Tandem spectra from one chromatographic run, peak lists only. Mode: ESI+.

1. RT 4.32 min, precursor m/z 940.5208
157.1380	5
229.1534	5
240.1732	6
261.1561	6
353.1938	6
502.2712	6
548.2541	8
580.2500	6
607.1482	6
665.3654	6
735.5313	6
744.6870	7
831.6791	6
874.2566	6
877.4011	7
924.7764	7
931.3735	6
940.5238	100

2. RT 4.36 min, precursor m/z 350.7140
86.0902	13
106.0604	56
107.0655	8
114.0317	48
118.0596	9
142.0303	9
145.0679	9
160.0392	100
161.0456	11
164.0670	12
173.0668	17
174.0505	7
201.0630	14
201.1210	50
229.1124	21
231.0720	9
259.0773	14
279.1684	8

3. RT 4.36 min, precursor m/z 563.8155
86.0928	51
173.0899	37
173.1232	100
197.1280	88
225.1229	40
254.1542	49
302.1729	54
305.1727	34
312.1547	76
326.1443	35
351.7004	72
373.2296	43
379.2305	91
398.2451	36
401.2299	50
408.2346	65
425.2391	38
557.3187	41

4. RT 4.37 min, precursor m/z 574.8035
87.0958	10
120.0743	12
159.0877	7
173.1243	6
213.1557	8
228.1831	8
352.2020	6
397.2443	8
428.0989	7
494.7799	6
525.2727	18
525.7742	13
526.2742	8
536.2055	7
554.8062	7
563.8110	7
565.7842	6
574.8060	100

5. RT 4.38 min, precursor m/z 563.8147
86.0912	98
120.0770	36
173.1255	55
201.1198	32
225.1233	36
254.1562	65
294.1427	37
302.1697	70
312.1546	88
313.1557	27
351.6997	90
352.1975	43
379.2330	54
397.2469	100
407.2265	46
425.2376	34
426.2414	29
449.2368	25

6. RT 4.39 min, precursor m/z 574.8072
166.0857	3
227.1758	5
308.1601	3
312.1548	3
327.2504	3
382.8572	3
397.2335	3
422.9476	3
425.2256	5
478.8688	3
516.2682	3
525.2716	9
525.7742	5
526.2668	3
561.3152	3
563.8117	3
573.2648	7
574.8036	100

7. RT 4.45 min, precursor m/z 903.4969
263.1369	5
342.2039	13
343.2030	5
441.2668	15
442.2798	10
477.2702	12
478.2794	7
561.3632	5
588.3408	15
589.3440	10
619.3132	5
828.9387	4
843.4557	5
843.9681	6
844.4780	6
859.1481	4
872.3469	5
903.4963	100

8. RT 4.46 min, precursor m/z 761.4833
187.1425	61
215.1370	71
302.1709	34
303.1719	13
513.3382	18
514.3446	13
589.3803	14
610.8966	22
611.3913	28
626.4269	10
639.1295	11
654.4103	37
654.9086	18
655.4051	21
742.5592	16
752.5151	13
752.9962	12
761.4799	100

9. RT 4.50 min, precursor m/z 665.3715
136.0708	9
173.1252	100
174.1273	17
201.1203	51
212.1033	6
260.1933	12
270.1420	10
288.1511	10
325.1825	5
428.2863	37
429.2955	9
442.2686	8
488.2547	13
587.3161	11
588.7972	11
591.3489	17
592.3503	9
645.3370	9

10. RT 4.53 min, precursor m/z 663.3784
120.0791	13
173.1255	100
174.1217	12
201.1202	57
202.1222	12
212.1007	19
288.1547	14
428.2867	40
429.2932	13
442.2626	21
445.2326	10
488.2557	22
587.3208	19
588.8024	11
591.3538	36
592.3532	15
645.3362	12
659.0334	10

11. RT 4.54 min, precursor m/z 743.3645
201.0682	9
246.0871	30
315.1072	9
417.2473	16
452.1984	15
462.1855	13
480.1963	9
562.2313	9
564.3062	13
579.2568	9
677.3491	9
677.4003	13
677.9943	10
722.5463	12
722.9454	9
734.3479	13
734.8552	11
743.3641	100

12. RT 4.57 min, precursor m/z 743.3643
104.0477	33
246.0917	42
247.0922	23
288.2016	13
333.1190	30
435.1666	14
452.1918	15
480.1853	13
564.3174	45
579.2562	17
677.3141	14
677.3371	16
677.4015	12
677.8198	11
722.8015	11
733.8513	15
734.3517	24
743.3632	100

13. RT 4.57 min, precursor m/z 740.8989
86.0905	21
104.0471	22
118.0868	20
161.0900	55
218.0918	26
246.0910	100
333.1225	36
367.1978	24
417.2437	40
435.1929	22
448.2188	22
480.1911	33
551.2621	24
564.3109	43
723.1357	21
733.8491	28
734.3474	34
734.8507	26

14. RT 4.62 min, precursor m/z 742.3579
368.1778	26
598.6460	26
620.0593	23
640.8146	23
644.0065	24
672.2446	23
678.3519	22
681.6260	32
686.0267	23
702.1605	25
708.5160	30
711.7173	25
722.4134	22
731.9282	25
735.9595	30
738.4007	24
739.3620	24
742.3676	100

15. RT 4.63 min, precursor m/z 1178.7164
107.9633	9
138.0525	15
228.1360	7
274.0876	12
292.1006	8
440.2833	14
442.2669	15
467.2066	9
719.4470	7
737.4496	10
738.4575	12
739.4431	47
740.4398	31
980.7414	7
1030.0258	7
1065.1013	7
1177.1565	8
1178.7032	100

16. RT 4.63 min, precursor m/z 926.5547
214.1334	5
227.1788	6
484.2657	5
545.9591	5
567.3067	6
680.3890	7
698.4097	13
699.4003	5
727.3707	5
868.8123	4
903.6943	10
910.7021	6
916.9189	5
922.0080	100
923.0166	94
924.0121	26
925.0110	7
926.5491	11

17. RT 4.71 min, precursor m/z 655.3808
212.0998	41
246.0886	48
297.1873	14
325.1846	27
341.2201	14
359.1742	100
360.1742	27
440.2851	19
442.2654	90
443.2668	27
458.2434	28
472.2578	64
473.2547	24
509.2703	21
543.3286	13
571.3255	97
572.3287	25
622.3535	19

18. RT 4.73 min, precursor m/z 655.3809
212.1030	41
246.0891	57
325.1907	36
341.2155	25
359.1754	100
360.1776	22
440.2838	49
442.2673	89
443.2713	22
444.2621	29
458.2371	41
459.2432	20
472.2582	46
509.2730	37
543.3262	30
571.3270	66
572.3292	35
622.3534	29

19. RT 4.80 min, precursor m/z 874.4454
86.0924	8
229.1561	8
242.1513	7
251.1522	7
315.1487	27
369.1570	27
386.1833	25
469.2246	10
497.2112	100
498.2183	25
499.2132	7
565.2866	12
610.2969	73
611.3032	27
612.2963	11
757.3588	21
758.3732	12
775.3967	7

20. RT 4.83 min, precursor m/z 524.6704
114.0293	11
144.0712	9
160.0401	100
174.0471	10
191.0784	20
218.0263	9
252.1205	11
332.6562	13
333.0914	62
334.0970	11
341.3078	9
350.1183	12
381.1476	20
407.1366	9
480.4978	10
497.0592	12
500.9236	9
518.1937	11

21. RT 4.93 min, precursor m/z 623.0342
93.0679	12
167.1135	13
230.1479	12
282.1775	13
333.9564	19
349.9619	15
374.3293	12
382.2431	12
413.9787	16
437.9134	14
467.9712	13
476.0000	34
477.9824	16
506.5198	15
514.2552	12
540.0024	100
558.0187	38
623.0320	80

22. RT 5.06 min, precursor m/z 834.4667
215.1371	8
229.1544	11
234.1232	12
322.1413	22
390.1802	8
450.2387	47
451.2363	13
563.3285	33
564.3240	18
662.3908	27
666.3094	12
747.4176	10
762.3461	11
775.4717	21
776.4691	19
779.3789	17
825.4534	10
834.4666	100

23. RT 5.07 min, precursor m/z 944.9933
181.0793	26
210.0864	27
229.1522	38
241.1014	26
322.1398	32
341.2243	28
607.6988	29
625.2709	27
645.5156	27
658.8456	32
778.4717	35
804.4103	35
830.3810	31
845.3556	34
926.5329	33
941.6830	30
942.4809	38
944.9885	100

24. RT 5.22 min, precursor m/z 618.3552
86.0900	33
120.0739	27
132.0967	55
227.1729	37
231.1691	100
232.1661	38
234.1187	38
258.1063	31
262.1196	33
344.2494	27
390.2001	31
391.1799	27
446.7361	43
492.2037	29
503.2791	43
504.2700	33
518.2574	27
519.2251	41

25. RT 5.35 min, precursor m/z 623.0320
110.0985	15
125.9855	19
143.0801	13
188.0995	14
226.9702	14
393.9658	28
415.9843	24
455.9828	31
457.9938	15
476.0105	19
477.9921	24
526.6047	22
540.0007	100
541.0081	15
543.4959	14
558.0223	38
611.7833	15
623.0327	91

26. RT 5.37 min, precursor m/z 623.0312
86.0918	14
136.0676	18
137.0727	15
141.0898	12
177.1096	13
181.0213	11
327.1281	11
371.1962	14
393.9786	24
463.1013	14
477.9805	23
478.0157	17
540.0118	55
541.0072	19
558.0146	21
558.7595	12
619.2155	12
623.0317	100

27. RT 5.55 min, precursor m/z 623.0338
123.0003	14
133.0883	15
232.9192	13
269.9325	13
296.1786	13
313.1434	14
358.0925	17
393.9776	20
413.9670	14
455.4837	17
476.0021	21
477.9819	34
502.9975	13
540.0019	64
541.0026	16
558.0190	19
621.4203	14
623.0272	100

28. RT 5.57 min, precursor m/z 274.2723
74.9216	4
88.0709	17
102.0870	7
106.0798	23
110.0676	4
123.1193	7
155.9434	5
178.9299	4
194.8601	6
213.2350	5
217.0316	4
230.2467	14
238.2589	4
256.2635	10
257.2592	11
264.0522	5
272.2608	5
274.2713	100

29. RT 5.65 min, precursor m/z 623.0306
109.0954	15
129.0969	17
133.0914	13
223.9591	13
237.1350	13
252.9379	14
284.9588	14
305.9511	12
331.9568	14
333.2722	14
365.7084	13
372.4447	13
416.9835	13
457.4743	14
477.9839	25
540.0023	66
558.0066	13
623.0359	100

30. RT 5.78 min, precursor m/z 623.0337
99.0399	18
218.0875	18
227.1206	18
243.1144	19
248.9122	30
264.2624	19
269.9410	20
282.2791	51
293.2664	18
331.9556	20
411.9779	22
413.9659	24
415.9607	32
477.9952	40
515.2471	20
540.0063	100
541.0096	30
558.0209	50

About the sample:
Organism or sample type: Homo sapiens
Instrument: maXis
Study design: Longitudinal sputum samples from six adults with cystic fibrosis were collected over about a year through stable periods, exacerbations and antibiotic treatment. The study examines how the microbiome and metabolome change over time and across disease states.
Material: sputum
Clinical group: cystic fibrosis
Extract: ethyl acetate and methanol
Method: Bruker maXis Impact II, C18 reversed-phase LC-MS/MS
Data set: Longitudinal CF Sputum Samples
Tags: Cystic Fibrosis
MassIVE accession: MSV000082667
